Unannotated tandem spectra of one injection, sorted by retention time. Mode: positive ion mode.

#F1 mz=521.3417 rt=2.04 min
510.355 (999), 521.342 (552), 473.262 (311), 492.343 (236), 184.073 (180), 104.110 (67), 327.295 (64), 433.282 (58), 349.196 (45), 474.282 (45), 473.288 (40), 476.276 (34)

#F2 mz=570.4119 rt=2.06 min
512.360 (999), 511.359 (209), 570.416 (176), 540.317 (155), 184.074 (62), 494.350 (47), 185.078 (39), 104.108 (35)

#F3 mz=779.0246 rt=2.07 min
532.338 (999), 779.027 (399), 516.363 (277), 473.265 (127), 457.298 (80), 533.340 (51)

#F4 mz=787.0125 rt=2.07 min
532.337 (999), 787.010 (303), 473.263 (183), 533.339 (41)

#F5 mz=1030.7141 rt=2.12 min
1019.699 (999), 510.355 (250), 532.339 (221), 1020.677 (52), 776.024 (47), 1019.643 (46), 548.321 (45), 104.108 (44), 1020.710 (33), 473.257 (32)

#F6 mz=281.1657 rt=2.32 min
151.028 (999), 150.027 (789), 149.023 (549), 281.164 (225), 207.091 (222), 206.091 (85), 205.083 (49), 123.034 (45), 122.033 (44), 121.026 (32)

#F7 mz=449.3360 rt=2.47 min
449.340 (999), 59.063 (378), 171.148 (31), 388.928 (21)

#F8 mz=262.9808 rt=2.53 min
262.981 (999), 104.993 (255), 143.057 (189), 203.077 (142), 101.008 (98), 203.116 (97), 82.999 (88), 180.976 (61), 143.017 (59), 204.942 (49), 220.969 (45), 101.949 (30), 245.068 (24), 142.033 (22), 203.029 (21), 121.025 (17), 128.953 (13), 105.021 (12), 202.912 (11), 180.989 (10), 162.015 (10), 161.031 (10)

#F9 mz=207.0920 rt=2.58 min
165.956 (999), 151.027 (817), 165.101 (759), 150.026 (633), 164.958 (569), 148.115 (449), 149.022 (270), 77.039 (259), 59.064 (255), 123.077 (246), 105.073 (227), 55.058 (219), 190.093 (204), 189.112 (203), 123.089 (164), 93.036 (142), 91.059 (141), 124.990 (83), 101.099 (74)

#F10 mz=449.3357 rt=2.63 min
59.062 (999), 344.970 (95), 431.221 (79), 104.990 (52)

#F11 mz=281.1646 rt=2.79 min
151.028 (999), 150.026 (915), 149.023 (568), 281.165 (335), 207.091 (227), 206.089 (109), 205.084 (48), 122.033 (38), 123.035 (37), 121.028 (33)

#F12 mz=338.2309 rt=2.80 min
59.063 (999), 60.066 (180), 280.098 (112), 60.082 (109), 217.959 (46), 193.094 (43), 321.243 (38), 279.153 (37)

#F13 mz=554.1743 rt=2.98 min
371.102 (999), 355.070 (607), 554.176 (334), 223.064 (226), 281.052 (190), 266.999 (138), 537.148 (110), 207.033 (73), 519.141 (56), 297.083 (54), 445.117 (31)

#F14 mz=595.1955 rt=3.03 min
595.199 (999), 59.063 (188), 317.115 (136), 474.912 (25), 534.903 (24), 535.111 (21)

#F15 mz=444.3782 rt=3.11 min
444.381 (999), 59.063 (318), 310.213 (304), 309.207 (105), 427.372 (79), 309.225 (41), 384.010 (39), 384.245 (37), 324.231 (36), 185.118 (33), 323.231 (31), 409.366 (29), 383.246 (28), 360.944 (27), 139.109 (23), 427.327 (22), 302.141 (22), 340.014 (20), 301.142 (19), 88.112 (19), 301.166 (16), 427.266 (15)

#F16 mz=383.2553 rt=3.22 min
383.258 (999), 301.140 (728), 309.207 (86), 323.226 (82), 309.235 (35), 365.318 (25), 301.077 (23)

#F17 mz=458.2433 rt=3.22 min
458.245 (999), 324.186 (436), 327.290 (209), 398.217 (190), 440.229 (185), 205.997 (154), 384.202 (54), 169.976 (26), 441.324 (26), 398.297 (26), 441.350 (23), 171.030 (20), 187.988 (18), 440.204 (17), 315.183 (15), 271.265 (15), 327.319 (13), 322.157 (13)

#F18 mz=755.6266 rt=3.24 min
755.630 (999), 59.063 (44), 411.284 (40), 695.439 (37), 695.500 (34), 411.235 (33), 411.204 (21), 555.369 (20), 635.500 (17), 367.279 (17), 695.524 (9), 365.129 (7)

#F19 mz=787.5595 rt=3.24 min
787.559 (999), 443.267 (715), 727.541 (291), 309.210 (135), 653.503 (70), 383.247 (65), 635.491 (63), 401.258 (36)

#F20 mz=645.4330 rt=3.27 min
301.141 (999), 645.432 (221), 367.282 (128)

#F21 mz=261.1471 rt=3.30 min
98.975 (999), 140.005 (403), 99.980 (347), 159.031 (328), 160.036 (262), 160.001 (211), 158.995 (210), 201.067 (180), 141.002 (150), 140.962 (79), 141.040 (55), 201.023 (47), 242.934 (42), 140.973 (40), 54.990 (40), 144.929 (32)

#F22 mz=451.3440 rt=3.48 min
451.345 (999), 59.062 (466), 173.079 (105), 60.066 (76), 433.400 (38), 391.138 (36), 344.954 (34), 301.138 (32), 393.124 (27), 391.169 (27), 60.088 (24), 434.305 (19), 315.136 (16)

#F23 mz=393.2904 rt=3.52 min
393.294 (999), 150.026 (739), 149.023 (737), 151.027 (468), 168.038 (109), 167.034 (102), 281.160 (93), 280.163 (63), 169.038 (60), 71.088 (51), 263.151 (30), 57.072 (24)

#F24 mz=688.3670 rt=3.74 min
688.366 (999), 671.347 (565), 551.286 (494), 431.237 (234), 393.295 (222), 392.289 (198), 549.266 (194), 391.284 (179), 511.259 (177), 280.161 (121), 149.024 (112), 285.171 (96), 150.029 (77), 279.159 (76), 403.222 (76), 503.299 (54), 671.492 (45), 167.032 (45), 671.512 (36), 105.071 (35), 671.403 (31), 133.086 (30)

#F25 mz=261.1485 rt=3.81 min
98.975 (999), 140.001 (612), 158.993 (491), 99.978 (393), 160.040 (294), 98.985 (175), 141.004 (160), 141.012 (151), 201.067 (128), 201.013 (127), 200.060 (117), 220.021 (100), 159.033 (57), 152.099 (55), 160.001 (47)

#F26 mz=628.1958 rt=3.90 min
371.102 (999), 628.195 (974), 355.071 (867), 445.122 (258), 223.063 (251), 267.000 (209), 341.018 (185), 281.051 (167), 429.090 (153), 593.152 (110), 297.082 (65), 207.034 (58), 611.165 (50), 241.073 (41)

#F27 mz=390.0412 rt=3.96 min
149.023 (999), 373.312 (644), 329.884 (551), 349.048 (510), 355.284 (400), 329.902 (385), 244.904 (285), 167.028 (235), 372.310 (234), 311.906 (214), 279.151 (203), 312.924 (161), 287.881 (154), 371.946 (117), 129.055 (103), 285.925 (102), 269.873 (100), 98.973 (90), 167.037 (78), 59.067 (70), 390.040 (60), 355.246 (57)

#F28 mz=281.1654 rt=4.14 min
151.029 (999), 150.026 (814), 149.023 (535), 281.166 (273), 207.092 (214), 206.091 (85), 205.088 (39), 121.029 (35), 123.032 (31)

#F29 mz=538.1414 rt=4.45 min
281.050 (999), 223.062 (957), 538.145 (699), 521.117 (614), 207.031 (401), 299.062 (258), 297.080 (171), 503.110 (133), 225.042 (36)

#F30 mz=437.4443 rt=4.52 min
377.127 (999), 392.288 (901), 149.024 (492), 261.043 (304), 437.443 (241), 88.113 (208), 150.027 (195), 217.053 (137), 167.033 (97), 391.283 (88), 280.161 (86), 420.321 (54), 279.159 (51), 256.963 (50), 350.335 (46), 235.062 (42), 168.037 (35), 377.191 (34), 377.287 (34), 279.055 (34), 395.143 (34), 262.152 (31)

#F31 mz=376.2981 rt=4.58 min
376.298 (999), 341.303 (290), 359.311 (193), 256.964 (97), 267.269 (33), 315.997 (30), 341.230 (24), 88.113 (13), 274.934 (13), 97.075 (11), 359.239 (11)

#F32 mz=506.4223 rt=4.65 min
506.421 (999), 88.112 (485), 489.305 (108), 116.145 (55), 453.219 (45), 377.193 (41), 386.295 (31), 471.301 (23), 433.259 (22), 88.075 (22), 489.419 (21), 149.021 (19), 488.344 (19), 116.107 (18), 445.968 (18), 429.246 (18), 115.120 (17), 401.997 (17), 385.974 (17)

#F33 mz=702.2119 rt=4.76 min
702.209 (999), 371.101 (418), 355.070 (390), 429.089 (303), 445.120 (301), 341.018 (168), 281.050 (111), 667.174 (105), 223.063 (95), 297.082 (68), 266.999 (65), 519.137 (25), 315.093 (24), 207.031 (20), 651.147 (17), 685.185 (16), 503.104 (14), 463.129 (14)

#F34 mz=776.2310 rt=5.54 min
776.232 (999), 371.101 (292), 355.070 (239), 445.120 (164), 429.087 (138), 741.193 (120), 503.107 (103), 281.051 (101), 341.018 (90), 297.081 (39), 519.139 (38), 223.064 (38), 266.999 (32), 389.110 (22), 415.042 (18)

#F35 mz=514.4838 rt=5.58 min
514.481 (999), 88.113 (567), 413.271 (401), 413.247 (62), 497.388 (41), 497.471 (24), 88.075 (23), 55.058 (18)

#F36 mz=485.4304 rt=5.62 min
485.429 (999), 59.063 (278), 383.117 (32), 483.893 (18), 425.031 (17), 423.116 (17), 468.404 (17), 364.989 (16), 207.056 (12), 301.138 (11)

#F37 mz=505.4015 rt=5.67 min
505.404 (999), 445.214 (169), 59.063 (135), 227.091 (94), 400.959 (71), 392.273 (53), 115.085 (29), 115.123 (10)

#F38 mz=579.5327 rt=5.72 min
301.141 (999), 579.536 (554)

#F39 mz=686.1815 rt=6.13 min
686.182 (999), 355.070 (531), 371.102 (369), 281.050 (183), 429.089 (122), 297.082 (95), 391.286 (93), 223.063 (90), 267.000 (47), 669.149 (40), 373.079 (38), 341.020 (35), 207.032 (31), 279.160 (30), 149.024 (22)

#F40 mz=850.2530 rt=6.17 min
850.250 (999), 355.068 (287), 371.100 (221), 445.117 (156), 815.212 (138), 429.087 (107), 341.017 (68), 281.050 (61), 503.106 (41), 266.998 (28), 519.137 (28), 297.081 (26), 223.063 (22), 577.124 (22), 415.035 (10), 221.083 (10)

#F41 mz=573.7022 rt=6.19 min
573.700 (999), 279.155 (59), 125.106 (17), 205.087 (17), 453.178 (10), 83.092 (9), 149.025 (8), 378.285 (7), 538.467 (7), 538.356 (7)

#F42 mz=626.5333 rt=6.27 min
609.506 (999), 626.528 (872), 309.245 (780), 295.226 (490), 327.254 (405), 277.215 (371), 609.528 (213), 591.481 (95), 291.237 (82), 163.107 (77), 197.158 (70), 591.511 (54), 165.127 (39)

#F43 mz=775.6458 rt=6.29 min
717.590 (999), 775.643 (192), 184.073 (180)

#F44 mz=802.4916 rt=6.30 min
802.493 (999), 715.458 (358), 532.235 (171), 445.196 (117), 717.578 (54), 749.471 (45), 772.505 (32), 463.208 (30), 223.980 (29), 184.079 (26), 445.212 (23), 658.441 (21), 717.605 (21), 771.500 (18), 761.591 (18), 223.967 (17), 579.536 (16), 742.588 (15), 445.230 (14), 739.556 (14), 739.602 (14), 715.513 (13)

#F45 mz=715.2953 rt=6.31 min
184.070 (999), 59.061 (377)

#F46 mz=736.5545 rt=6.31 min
736.560 (999), 534.526 (66), 516.510 (56), 707.029 (52), 579.536 (17), 551.490 (16), 718.549 (14), 469.803 (13), 294.277 (12), 469.814 (9), 264.269 (6), 719.556 (6), 534.505 (6)

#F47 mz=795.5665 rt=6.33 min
795.558 (999), 579.535 (490), 262.052 (223), 778.564 (83), 580.540 (15)

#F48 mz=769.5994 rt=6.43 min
580.538 (999), 579.535 (114), 752.554 (108)

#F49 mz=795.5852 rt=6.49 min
579.535 (999), 778.558 (212), 795.585 (178)

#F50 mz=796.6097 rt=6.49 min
580.537 (999), 779.561 (230), 579.534 (154)

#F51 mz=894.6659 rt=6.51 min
836.616 (999), 894.664 (237), 831.498 (151), 579.529 (88)

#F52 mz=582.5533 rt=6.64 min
582.551 (999), 302.142 (183), 523.396 (112), 303.144 (112), 565.437 (102), 301.149 (85), 304.162 (75), 59.061 (69), 529.491 (56), 191.097 (42), 253.100 (36), 207.097 (35), 565.510 (29), 88.114 (29), 547.445 (29), 242.036 (29), 480.402 (13)

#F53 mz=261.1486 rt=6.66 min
201.070 (999), 98.976 (851), 140.003 (625), 161.106 (447), 99.979 (352), 160.034 (334), 141.040 (209), 57.074 (200), 98.989 (175), 159.032 (111)

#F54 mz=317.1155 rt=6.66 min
317.120 (999), 256.966 (178), 300.165 (38), 154.926 (18)

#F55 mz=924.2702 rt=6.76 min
924.271 (999), 371.101 (183), 355.070 (175), 429.090 (133), 889.237 (118), 445.122 (100), 341.018 (48), 281.050 (33), 519.138 (24), 503.105 (22), 297.085 (14), 266.997 (12), 223.064 (12), 415.039 (8), 651.139 (6), 577.121 (6), 221.084 (6)

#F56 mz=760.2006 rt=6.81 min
760.200 (999), 371.103 (328), 355.069 (230), 281.051 (85), 429.091 (76), 223.063 (43), 267.000 (41), 341.016 (28), 297.080 (26), 445.115 (22), 207.028 (17), 579.513 (11), 369.928 (10)

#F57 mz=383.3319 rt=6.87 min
383.331 (999), 301.140 (669)

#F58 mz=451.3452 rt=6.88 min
451.340 (999), 59.062 (369), 173.076 (112), 60.087 (107), 390.903 (36), 60.066 (31), 356.929 (17), 301.147 (16), 193.083 (13)

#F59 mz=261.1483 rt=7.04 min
98.978 (999), 159.003 (746), 140.004 (744), 99.979 (629), 98.972 (426), 159.030 (373), 201.061 (210), 160.043 (187), 141.045 (176), 141.008 (169), 242.966 (115), 59.061 (114), 159.998 (94)

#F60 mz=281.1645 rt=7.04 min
151.028 (999), 150.026 (739), 149.023 (606), 281.168 (233), 207.092 (182), 206.090 (93), 205.087 (66), 121.029 (47)

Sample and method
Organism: Mus musculus
Study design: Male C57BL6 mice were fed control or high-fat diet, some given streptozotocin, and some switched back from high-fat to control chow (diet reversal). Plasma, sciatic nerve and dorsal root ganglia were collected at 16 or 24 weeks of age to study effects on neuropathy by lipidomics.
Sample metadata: strain: C57BL/6; run type: standard; material: lipid standards
Data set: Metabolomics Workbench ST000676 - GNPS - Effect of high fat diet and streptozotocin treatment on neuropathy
